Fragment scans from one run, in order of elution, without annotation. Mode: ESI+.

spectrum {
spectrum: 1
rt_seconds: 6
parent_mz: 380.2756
m/z	Int.
60.0821	5
87.0439	2
101.0628	4
102.1274	100
115.0736	3
133.0858	3
149.0209	4
195.1213	15
205.0837	2
217.1456	3
219.0573	4
233.0812	4
251.0456	17
251.0941	2
274.9765	2
279.0924	28
279.1598	3
292.9921	4
349.1713	5
349.2205	4
349.3221	3
363.1738	2
363.3103	9
366.1288	5
366.1506	2
366.1709	3
366.2071	10
366.2611	90
}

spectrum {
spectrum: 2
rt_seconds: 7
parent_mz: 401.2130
m/z	Int.
59.0614	4
301.1413	21
366.2455	3
380.2749	3
383.2451	2
383.2767	3
383.3304	100
401.2143	14
}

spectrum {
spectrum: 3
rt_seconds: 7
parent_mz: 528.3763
m/z	Int.
59.0499	2
175.1313	6
203.1231	4
203.1338	2
261.1707	2
291.2072	3
301.1397	22
340.9759	2
355.2092	2
365.3266	4
366.2622	4
380.2773	3
383.1301	3
383.1534	3
383.2340	2
383.2802	3
383.3302	100
401.1815	8
401.2146	33
401.2585	4
401.2795	2
401.3054	2
401.3350	4
483.3529	2
511.3438	16
511.3708	3
528.3723	69
}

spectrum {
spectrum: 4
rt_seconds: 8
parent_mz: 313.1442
m/z	Int.
91.0544	11
149.0224	25
205.0831	6
301.1410	100
313.1459	5
}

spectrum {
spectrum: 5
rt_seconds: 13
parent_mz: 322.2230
m/z	Int.
57.0314	10
57.0691	4
59.0484	9
59.0578	5
87.0405	8
88.1091	5
97.0590	4
101.0547	13
104.9880	4
113.0553	6
115.0699	27
127.0806	4
131.0652	4
133.0780	4
151.0871	36
159.0558	5
173.0697	10
173.1055	16
175.1234	4
187.0864	11
189.1067	4
191.1209	9
197.0915	13
212.9198	8
231.1464	19
239.1020	8
239.1331	36
256.9872	7
262.9676	100
264.1809	6
287.1295	15
287.1688	25
305.1021	9
305.1430	20
305.1826	56
305.2523	100
}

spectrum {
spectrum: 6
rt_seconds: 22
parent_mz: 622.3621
m/z	Int.
133.0793	15
147.0568	4
175.0862	3
177.1032	12
184.0651	3
191.0805	5
221.1268	4
235.1051	8
279.1370	4
327.0616	8
587.2953	5
590.0951	4
604.2070	5
605.1906	3
605.3085	100
620.3537	3
}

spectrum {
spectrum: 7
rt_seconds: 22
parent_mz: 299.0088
m/z	Int.
130.9372	5
135.0025	100
138.0660	26
186.9973	3
195.0871	87
217.0045	4
217.0824	4
217.1047	2
299.0112	21
}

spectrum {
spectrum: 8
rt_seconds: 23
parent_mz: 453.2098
m/z	Int.
409.1840	15
437.2354	19
453.2097	100
}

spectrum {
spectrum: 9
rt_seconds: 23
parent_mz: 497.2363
m/z	Int.
136.9396	1
218.9432	1
300.9485	1
316.9219	1
317.1146	2
409.1848	1
437.2341	1
453.2098	18
481.2624	14
495.6547	1
497.2353	100
}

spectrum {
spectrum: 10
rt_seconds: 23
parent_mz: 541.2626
m/z	Int.
360.9592	1
376.9355	1
453.2084	1
481.2609	1
497.2357	31
524.9976	1
525.2877	14
541.2623	100
}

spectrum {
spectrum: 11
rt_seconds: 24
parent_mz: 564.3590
m/z	Int.
497.2333	15
525.2899	6
541.2629	100
547.3371	3
564.3587	11
}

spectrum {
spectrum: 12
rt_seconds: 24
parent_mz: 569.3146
m/z	Int.
291.0371	3
497.2387	13
525.2863	6
541.2619	100
547.3357	6
564.3559	16
569.3109	21
}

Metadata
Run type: pooled QC
Method: QTOF positive mode
Data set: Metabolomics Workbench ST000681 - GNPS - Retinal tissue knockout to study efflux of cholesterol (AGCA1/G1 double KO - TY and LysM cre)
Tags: Metabolomics Workbench, ST000681, MS analysis
MassIVE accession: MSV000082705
